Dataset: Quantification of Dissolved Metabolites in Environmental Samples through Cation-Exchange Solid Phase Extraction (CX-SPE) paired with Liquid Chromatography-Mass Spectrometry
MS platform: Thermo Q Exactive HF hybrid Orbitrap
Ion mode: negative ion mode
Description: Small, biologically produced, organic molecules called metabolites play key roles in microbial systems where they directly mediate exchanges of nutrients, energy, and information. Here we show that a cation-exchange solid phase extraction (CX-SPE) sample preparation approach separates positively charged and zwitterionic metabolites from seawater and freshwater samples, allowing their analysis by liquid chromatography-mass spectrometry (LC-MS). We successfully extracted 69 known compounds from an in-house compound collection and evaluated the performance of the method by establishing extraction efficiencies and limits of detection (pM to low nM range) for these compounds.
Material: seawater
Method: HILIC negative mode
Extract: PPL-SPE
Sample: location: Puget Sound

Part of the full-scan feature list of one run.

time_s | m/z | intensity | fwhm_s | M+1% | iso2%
110 | 142.050 | 7.5e4 | 8 | - | -
110 | 221.046 | 6.5e4 | 10 | - | -
111 | 207.012 | 2.0e5 | 7 | - | -
111 | 138.055 | 1.1e5 | 11 | - | -
111 | 437.182 | 6.5e4 | 5 | - | -
112 | 182.046 | 2.1e5 | 7 | - | -
112 | 112.985 | 1.7e5 | 7 | - | -
112 | 185.064 | 1.4e5 | 6 | - | -
112 | 213.964 | 1.2e5 | 5 | - | -
112 | 296.123 | 6.5e4 | 12 | - | -
112 | 221.155 | 5.5e4 | 9 | - | -
112 | 280.120 | 5.1e4 | 6 | - | -
113 | 135.081 | 1.2e5 | 14 | - | -
113 | 228.161 | 7.5e4 | 5 | - | -
113 | 203.056 | 6.6e4 | 14 | - | -
114 | 197.045 | 1.3e5 | 8 | - | -
114 | 137.096 | 1.1e5 | 37 | - | -
114 | 219.066 | 9.6e4 | 25 | - | -
114 | 296.143 | 9.3e4 | 11 | - | -
114 | 345.156 | 9.1e4 | 14 | - | -
114 | 225.008 | 8.5e4 | 4 | - | -
114 | 252.088 | 6.9e4 | 7 | - | -
114 | 165.019 | 6.8e4 | 13 | - | -
114 | 125.023 | 6.7e4 | 14 | - | -
115 | 154.087 | 1.7e5 | 42 | - | -
115 | 231.051 | 1.2e5 | 8 | - | -
115 | 250.854 | 1.1e5 | 8 | - | -
115 | 161.060 | 6.7e4 | 17 | - | -
115 | 217.072 | 6.3e4 | 12 | - | -
115 | 255.052 | 6.2e4 | 9 | - | -
115 | 169.014 | 6.1e4 | 6 | - | -
115 | 95.049 | 5.5e4 | 9 | - | -
116 | 155.034 | 2.1e5 | 7 | - | -
116 | 153.055 | 1.8e5 | 9 | - | -
116 | 180.030 | 1.0e5 | 5 | - | -
116 | 281.161 | 8.8e4 | 7 | - | -
116 | 126.055 | 5.9e4 | 7 | - | -
117 | 193.050 | 1.6e5 | 8 | - | -
117 | 268.828 | 1.2e5 | 6 | - | -
117 | 239.105 | 6.0e4 | 9 | - | -
117 | 191.093 | 5.5e4 | 9 | - | -
117 | 243.051 | 4.7e4 | 13 | - | -
118 | 155.107 | 1.4e5 | 12 | - | -
118 | 139.112 | 1.2e5 | 7 | - | -
118 | 149.096 | 7.6e4 | 23 | - | -
118 | 84.027 | 5.6e4 | 5 | - | -
119 | 145.086 | 2.2e5 | 8 | - | -
119 | 152.035 | 2.2e5 | 14 | - | -
119 | 144.045 | 1.3e5 | 7 | - | -
119 | 133.065 | 9.4e4 | 46 | - | -
119 | 263.057 | 5.3e4 | 10 | - | -
120 | 146.024 | 1.8e5 | 12 | - | -
120 | 135.044 | 1.8e5 | 8 | - | -
120 | 137.024 | 1.2e5 | 6 | - | -
120 | 179.034 | 8.1e4 | 8 | - | -
120 | 266.849 | 8.0e4 | 8 | - | -
120 | 178.087 | 5.9e4 | 8 | - | -
120 | 99.055 | 5.6e4 | 7 | - | -
120 | 473.283 | 5.4e4 | 19 | - | -
121 | 180.033 | 1.0e5 | 4 | - | -
121 | 194.046 | 6.0e4 | 4 | - | -
121 | 191.035 | 5.4e4 | 5 | - | -
122 | 237.134 | 8.3e4 | 5 | - | -
122 | 237.041 | 6.3e4 | 10 | - | -
122 | 170.082 | 5.9e4 | 8 | - | -
122 | 409.187 | 5.6e4 | 6 | - | -
123 | 215.140 | 7.0e4 | 5 | - | -
124 | 113.096 | 1.9e5 | 8 | - | -
124 | 216.933 | 8.7e4 | 7 | - | -
124 | 275.151 | 7.0e4 | 9 | - | -
124 | 147.044 | 6.2e4 | 10 | - | -
124 | 150.049 | 5.4e4 | 5 | - | -
125 | 131.070 | 2.1e5 | 7 | - | -
125 | 97.028 | 1.7e5 | 9 | - | -
125 | 112.039 | 1.3e5 | 7 | - | -
125 | 214.145 | 1.2e5 | 5 | - | -
125 | 95.975 | 7.2e4 | 26 | - | -
125 | 214.935 | 8.1e4 | 9 | - | -
127 | 92.049 | 1.5e5 | 163 | - | -
127 | 191.093 | 7.2e4 | 7 | - | -
127 | 212.018 | 5.7e4 | 12 | - | -
128 | 122.035 | 2.4e5 | 7 | - | -
128 | 210.059 | 2.2e5 | 22 | - | -
128 | 172.062 | 1.9e5 | 11 | - | -
128 | 184.991 | 1.7e5 | 6 | - | -
128 | 146.072 | 1.6e5 | 12 | - | -
128 | 116.024 | 1.6e5 | 15 | - | -
128 | 181.991 | 1.6e5 | 6 | - | -
128 | 162.078 | 1.3e5 | 23 | - | -
128 | 85.040 | 1.2e5 | 75 | - | -
128 | 99.080 | 1.1e5 | 5 | - | -
128 | 160.051 | 1.0e5 | 33 | - | -
128 | 225.089 | 9.9e4 | 38 | - | -
128 | 183.030 | 6.0e4 | 9 | - | -
128 | 108.044 | 1.3e5 | 17 | - | -
128 | 119.060 | 1.2e5 | 11 | - | -
128 | 61.017 | 1.1e5 | 16 | - | -
128 | 135.056 | 1.0e5 | 12 | - | -
128 | 156.056 | 9.8e4 | 15 | - | -
128 | 139.050 | 9.6e4 | 6 | - | -
128 | 133.040 | 9.0e4 | 33 | - | -
128 | 174.067 | 7.0e4 | 6 | - | -
128 | 148.062 | 7.0e4 | 5 | - | -
128 | 158.072 | 6.6e4 | 7 | - | -
129 | 73.028 | 2.5e5 | 215 | - | -
129 | 140.071 | 1.8e5 | 11 | - | -
129 | 149.024 | 1.7e5 | 7 | - | -
129 | 110.024 | 1.3e5 | 28 | - | -
129 | 195.030 | 1.0e5 | 13 | - | -
129 | 136.016 | 9.8e4 | 5 | - | -
129 | 100.960 | 7.1e4 | 8 | - | -
129 | 297.154 | 6.6e4 | 13 | - | -
130 | 107.024 | 2.4e5 | 23 | - | -
130 | 128.034 | 1.2e5 | 8 | - | -
130 | 273.064 | 1.1e5 | 6 | - | -
130 | 107.037 | 1.0e5 | 6 | - | -
130 | 293.151 | 9.4e4 | 7 | - | -
130 | 158.046 | 8.7e4 | 10 | - | -
130 | 115.029 | 7.4e4 | 7 | - | -
130 | 151.062 | 6.4e4 | 6 | - | -
131 | 121.040 | 1.4e5 | 15 | - | -
131 | 69.008 | 1.4e5 | 18 | - | -
131 | 172.097 | 1.3e5 | 4 | - | -
131 | 160.062 | 1.1e5 | 18 | - | -
132 | 115.039 | 2.1e5 | 10 | - | -
132 | 231.160 | 1.8e5 | 10 | - | -
132 | 339.166 | 1.4e5 | 4 | - | -
132 | 337.907 | 1.0e5 | 30 | - | -
133 | 123.081 | 2.5e5 | 7 | - | -
133 | 225.161 | 2.3e5 | 6 | - | -
133 | 182.082 | 1.3e5 | 6 | - | -
133 | 275.104 | 8.0e4 | 10 | - | -
133 | 297.062 | 7.9e4 | 18 | - | -
133 | 349.094 | 7.3e4 | 22 | - | -
134 | 181.050 | 2.6e5 | 6 | - | -
134 | 108.056 | 2.5e5 | 11 | - | -
134 | 313.094 | 2.4e5 | 9 | - | -
134 | 321.099 | 2.4e5 | 6 | - | -
134 | 253.072 | 2.3e5 | 9 | - | -
134 | 203.093 | 2.2e5 | 8 | - | -
134 | 279.088 | 2.2e5 | 9 | - | -
134 | 137.060 | 2.1e5 | 6 | - | -
134 | 94.029 | 2.0e5 | 12 | - | -
134 | 369.156 | 2.0e5 | 7 | - | -
134 | 395.172 | 2.0e5 | 9 | - | -
134 | 337.094 | 2.0e5 | 9 | - | -
134 | 367.104 | 1.8e5 | 8 | - | -
134 | 369.120 | 1.8e5 | 9 | - | -
134 | 317.125 | 1.8e5 | 6 | - | -
134 | 395.135 | 1.8e5 | 14 | - | -
134 | 269.067 | 1.7e5 | 9 | - | -
134 | 407.172 | 1.7e5 | 8 | - | -
134 | 421.151 | 1.7e5 | 6 | - | -
134 | 134.071 | 1.7e5 | 22 | - | -
134 | 393.120 | 1.6e5 | 9 | - | -
134 | 409.151 | 1.6e5 | 10 | - | -
134 | 240.088 | 1.6e5 | 7 | - | -
134 | 301.094 | 1.6e5 | 26 | - | -
134 | 294.099 | 1.5e5 | 10 | - | -
134 | 308.115 | 1.5e5 | 6 | - | -
134 | 235.109 | 1.5e5 | 5 | - | -
134 | 189.113 | 1.5e5 | 4 | - | -
134 | 151.076 | 1.5e5 | 41 | - | -
134 | 111.081 | 1.4e5 | 14 | - | -
134 | 207.066 | 1.4e5 | 9 | - | -
134 | 355.104 | 1.4e5 | 9 | - | -
134 | 325.167 | 1.3e5 | 6 | - | -
134 | 265.120 | 1.3e5 | 8 | - | -
134 | 279.099 | 1.3e5 | 9 | - | -
134 | 251.104 | 1.3e5 | 9 | - | -
134 | 249.077 | 1.3e5 | 7 | - | -
134 | 254.104 | 1.2e5 | 6 | - | -
134 | 103.039 | 1.2e5 | 5 | - | -
134 | 287.078 | 1.2e5 | 9 | - | -
134 | 296.114 | 1.2e5 | 12 | - | -
134 | 333.099 | 1.2e5 | 11 | - | -
134 | 281.067 | 1.1e5 | 11 | - | -
134 | 291.135 | 1.1e5 | 11 | - | -
134 | 213.040 | 1.1e5 | 15 | - | -
134 | 136.040 | 1.1e5 | 8 | - | -
134 | 261.098 | 1.1e5 | 23 | - | -
134 | 379.104 | 1.1e5 | 8 | - | -
134 | 200.094 | 1.1e5 | 28 | - | -
134 | 161.046 | 1.1e5 | 22 | - | -
134 | 324.109 | 1.1e5 | 9 | - | -
134 | 139.039 | 1.1e5 | 11 | - | -
134 | 437.146 | 1.1e5 | 5 | - | -
134 | 323.078 | 1.1e5 | 10 | - | -
134 | 437.183 | 1.1e5 | 12 | - | -
134 | 267.052 | 1.1e5 | 6 | - | -
134 | 95.049 | 1.1e5 | 11 | - | -
134 | 357.156 | 1.1e5 | 9 | - | -
134 | 337.105 | 1.0e5 | 5 | - | -
134 | 252.088 | 1.0e5 | 10 | - | -
134 | 353.089 | 9.6e4 | 9 | - | -
134 | 221.046 | 9.4e4 | 15 | - | -
134 | 425.147 | 9.3e4 | 5 | - | -
134 | 381.192 | 9.3e4 | 9 | - | -
134 | 72.992 | 9.2e4 | 37 | - | -
134 | 208.061 | 9.2e4 | 8 | - | -
134 | 341.089 | 8.7e4 | 21 | - | -
134 | 164.035 | 8.4e4 | 20 | - | -
134 | 280.083 | 8.4e4 | 7 | - | -
134 | 329.161 | 8.3e4 | 5 | - | -
134 | 237.089 | 7.8e4 | 14 | - | -
134 | 188.094 | 7.7e4 | 21 | - | -
134 | 291.099 | 7.7e4 | 7 | - | -
135 | 138.019 | 2.6e5 | 7 | - | -
135 | 293.115 | 2.5e5 | 6 | - | -
135 | 203.129 | 2.5e5 | 5 | - | -
135 | 329.125 | 2.5e5 | 6 | - | -
135 | 257.067 | 2.5e5 | 8 | - | -
135 | 353.161 | 2.4e5 | 9 | - | -
135 | 247.083 | 2.4e5 | 5 | - | -
135 | 355.141 | 2.3e5 | 9 | - | -
135 | 303.109 | 2.3e5 | 7 | - | -
135 | 321.110 | 2.3e5 | 5 | - | -
135 | 295.083 | 2.3e5 | 8 | - | -
135 | 223.098 | 2.3e5 | 9 | - | -
135 | 315.109 | 2.3e5 | 11 | - | -
135 | 393.156 | 2.3e5 | 10 | - | -
135 | 327.146 | 2.2e5 | 7 | - | -
135 | 307.131 | 2.1e5 | 6 | - | -
135 | 247.119 | 2.0e5 | 7 | - | -
135 | 167.034 | 2.0e5 | 5 | - | -
135 | 311.151 | 1.9e5 | 9 | - | -
135 | 381.120 | 1.9e5 | 7 | - | -
135 | 83.049 | 1.9e5 | 5 | - | -
135 | 155.034 | 1.8e5 | 7 | - | -
135 | 239.056 | 1.7e5 | 7 | - | -
135 | 299.078 | 1.7e5 | 9 | - | -
135 | 323.126 | 1.7e5 | 7 | - | -
135 | 379.177 | 1.7e5 | 7 | - | -
135 | 305.115 | 1.7e5 | 5 | - | -
135 | 209.046 | 1.7e5 | 7 | - | -
135 | 189.077 | 1.7e5 | 21 | - | -
135 | 295.130 | 1.7e5 | 5 | - | -
135 | 233.103 | 1.6e5 | 4 | - | -
135 | 343.140 | 1.6e5 | 7 | - | -
135 | 281.115 | 1.6e5 | 4 | - | -
135 | 311.078 | 1.5e5 | 8 | - | -
135 | 184.062 | 1.5e5 | 15 | - | -
135 | 170.082 | 1.5e5 | 4 | - | -
135 | 289.120 | 1.5e5 | 9 | - | -
135 | 265.072 | 1.5e5 | 10 | - | -
135 | 255.052 | 1.5e5 | 9 | - | -
135 | 367.177 | 1.5e5 | 7 | - | -
135 | 165.055 | 1.5e5 | 7 | - | -
135 | 289.094 | 1.4e5 | 7 | - | -
135 | 187.108 | 1.4e5 | 4 | - | -
135 | 307.083 | 1.4e5 | 6 | - | -
135 | 282.099 | 1.4e5 | 9 | - | -
135 | 407.135 | 1.4e5 | 9 | - | -
135 | 109.028 | 1.4e5 | 9 | - | -
135 | 138.055 | 1.4e5 | 7 | - | -
135 | 411.167 | 1.4e5 | 7 | - | -
135 | 397.151 | 1.3e5 | 9 | - | -
135 | 309.110 | 1.3e5 | 7 | - | -
135 | 409.188 | 1.3e5 | 6 | - | -
135 | 226.072 | 1.3e5 | 5 | - | -
135 | 235.061 | 1.3e5 | 10 | - | -
135 | 224.093 | 1.3e5 | 9 | - | -
135 | 107.049 | 1.3e5 | 16 | - | -
135 | 275.114 | 1.3e5 | 8 | - | -
135 | 385.152 | 1.3e5 | 7 | - | -
135 | 435.167 | 1.2e5 | 7 | - | -
135 | 343.104 | 1.2e5 | 9 | - | -
135 | 383.172 | 1.2e5 | 7 | - | -
135 | 216.089 | 1.2e5 | 18 | - | -
135 | 125.023 | 1.2e5 | 9 | - | -
135 | 263.104 | 1.2e5 | 6 | - | -
135 | 111.008 | 1.2e5 | 10 | - | -
135 | 228.089 | 1.2e5 | 17 | - | -
135 | 357.120 | 1.2e5 | 9 | - | -
135 | 335.126 | 1.2e5 | 7 | - | -
135 | 182.046 | 1.2e5 | 9 | - | -
135 | 371.136 | 1.1e5 | 11 | - | -
135 | 266.104 | 1.1e5 | 10 | - | -
135 | 210.078 | 1.1e5 | 16 | - | -
135 | 291.088 | 1.1e5 | 9 | - | -
135 | 319.131 | 1.1e5 | 8 | - | -
135 | 99.008 | 1.1e5 | 12 | - | -
135 | 168.066 | 1.1e5 | 5 | - | -
135 | 331.141 | 1.1e5 | 12 | - | -
135 | 277.120 | 1.1e5 | 8 | - | -
135 | 423.167 | 1.1e5 | 10 | - | -
135 | 307.094 | 1.0e5 | 5 | - | -
135 | 152.071 | 1.0e5 | 26 | - | -
135 | 421.188 | 1.0e5 | 9 | - | -
135 | 279.136 | 1.0e5 | 4 | - | -
135 | 285.062 | 9.9e4 | 12 | - | -
135 | 191.071 | 8.9e4 | 12 | - | -
135 | 230.105 | 8.9e4 | 5 | - | -
135 | 221.093 | 8.8e4 | 4 | - | -
135 | 339.121 | 8.7e4 | 4 | - | -
135 | 151.051 | 8.3e4 | 12 | - | -
135 | 223.073 | 8.0e4 | 7 | - | -
135 | 275.078 | 7.9e4 | 11 | - | -
136 | 312.171 | 2.5e5 | 6 | - | -
136 | 251.114 | 2.4e5 | 4 | - | -
136 | 117.055 | 2.0e5 | 13 | - | -
136 | 341.161 | 1.3e5 | 16 | - | -
136 | 196.061 | 1.1e5 | 14 | - | -
136 | 309.146 | 9.6e4 | 6 | - | -
137 | 333.110 | 1.5e5 | 11 | - | -
138 | 61.036 | 6.3e4 | 25 | - | -
139 | 420.171 | 5.6e4 | 16 | - | -
140 | 125.035 | 1.3e5 | 30 | - | -
140 | 102.055 | 1.2e5 | 223 | - | -
140 | 165.078 | 7.0e4 | 12 | - | -
140 | 232.084 | 5.2e4 | 18 | - | -
140 | 202.080 | 4.7e4 | 7 | - | -
140 | 61.004 | 4.5e4 | 21 | - | -
140 | 168.030 | 4.2e4 | 7 | - | -
141 | 93.008 | 1.6e5 | 9 | - | -
141 | 108.019 | 1.4e5 | 7 | - | -
141 | 190.073 | 1.2e5 | 41 | - | -
141 | 160.051 | 1.0e5 | 12 | - | -
141 | 123.067 | 9.8e4 | 4 | - | -
141 | 174.078 | 9.1e4 | 10 | - | -
141 | 84.019 | 7.9e4 | 8 | - | -
141 | 110.043 | 7.0e4 | 5 | - | -
141 | 84.027 | 6.4e4 | 11 | - | -
141 | 137.046 | 6.3e4 | 30 | - | -
141 | 158.072 | 6.0e4 | 8 | - | -
141 | 94.040 | 6.0e4 | 5 | - | -
141 | 164.082 | 5.9e4 | 10 | - | -
141 | 150.030 | 5.7e4 | 5 | - | -
141 | 123.019 | 5.7e4 | 13 | - | -
141 | 179.057 | 5.5e4 | 13 | - | -
141 | 88.003 | 5.2e4 | 34 | - | -
141 | 241.084 | 5.0e4 | 12 | - | -
141 | 138.030 | 4.8e4 | 28 | - | -
141 | 109.051 | 4.7e4 | 8 | - | -
141 | 165.019 | 4.5e4 | 90 | - | -
142 | 85.040 | 1.1e5 | 101 | - | -
142 | 212.016 | 5.6e4 | 13 | - | -
143 | 76.987 | 1.1e5 | 6 | - | -
143 | 212.132 | 6.0e4 | 30 | - | -
143 | 94.004 | 4.2e4 | 16 | - | -
144 | 119.024 | 7.2e4 | 12 | - | -
144 | 188.057 | 6.1e4 | 7 | - | -
144 | 471.944 | 5.7e4 | 14 | - | -
144 | 242.105 | 4.6e4 | 43 | - | -
144 | 281.067 | 4.0e4 | 9 | - | -
145 | 61.027 | 6.0e4 | 25 | - | -
145 | 243.100 | 4.6e4 | 29 | - | -
145 | 257.240 | 4.0e4 | 10 | - | -
145 | 503.208 | 3.9e4 | 10 | - | -
145 | 436.165 | 3.8e4 | 10 | - | -
145 | 167.053 | 1.3e5 | 94 | - | -
145 | 145.086 | 1.2e5 | 13 | - | -
145 | 178.054 | 5.1e4 | 31 | - | -
145 | 236.906 | 4.5e4 | 14 | - | -
145 | 122.024 | 4.3e4 | 11 | - | -
145 | 149.060 | 4.2e4 | 8 | - | -
145 | 210.004 | 4.0e4 | 9 | - | -
148 | 190.917 | 7.8e4 | 12 | - | -
148 | 211.280 | 4.4e4 | 23 | - | -
149 | 229.039 | 4.2e4 | 24 | - | -
150 | 170.975 | 5.5e4 | 6 | - | -
150 | 212.874 | 4.5e4 | 23 | - | -
150 | 208.043 | 4.0e4 | 18 | - | -
151 | 188.919 | 8.1e4 | 14 | - | -
153 | 193.050 | 4.3e4 | 28 | - | -
153 | 103.039 | 3.7e4 | 10 | - | -
156 | 154.050 | 1.6e5 | 23 | - | -
156 | 154.998 | 1.5e5 | 8 | - | -
156 | 166.957 | 4.8e4 | 124 | - | -
158 | 90.009 | 2.1e5 | 11 | - | -
158 | 122.967 | 1.2e5 | 131 | - | -
158 | 199.073 | 4.9e4 | 12 | - | -
158 | 158.072 | 4.9e4 | 17 | - | -
158 | 227.105 | 4.9e4 | 35 | - | -
158 | 129.018 | 4.8e4 | 6 | - | -
158 | 87.019 | 4.1e4 | 35 | - | -
159 | 188.939 | 6.1e4 | 66 | - | -
159 | 321.099 | 3.8e4 | 5 | - | -
160 | 206.163 | 7.8e4 | 264 | - | -
161 | 109.051 | 5.4e4 | 15 | - | -
161 | 146.965 | 4.7e4 | 58 | - | -
161 | 241.218 | 4.1e4 | 45 | - | -
162 | 207.088 | 8.0e4 | 25 | - | -
162 | 115.029 | 6.4e4 | 55 | - | -
162 | 176.082 | 6.0e4 | 9 | - | -
162 | 120.019 | 5.2e4 | 8 | - | -
162 | 142.040 | 5.1e4 | 28 | - | -
162 | 169.052 | 4.5e4 | 25 | - | -
162 | 127.003 | 3.7e4 | 25 | - | -
162 | 421.170 | 3.6e4 | 9 | - | -
163 | 69.008 | 9.4e4 | 7 | - | -
163 | 76.987 | 6.4e4 | 4 | - | -
163 | 94.004 | 4.4e4 | 7 | - | -
164 | 61.017 | 1.9e5 | 6 | - | -
165 | 198.954 | 4.7e4 | 21 | - | -
165 | 265.158 | 4.2e4 | 49 | - | -
167 | 61.003 | 4.2e4 | 7 | - | -
168 | 257.034 | 4.0e4 | 24 | - | -
168 | 212.016 | 3.8e4 | 14 | - | -
168 | 560.877 | 3.7e4 | 8 | - | -
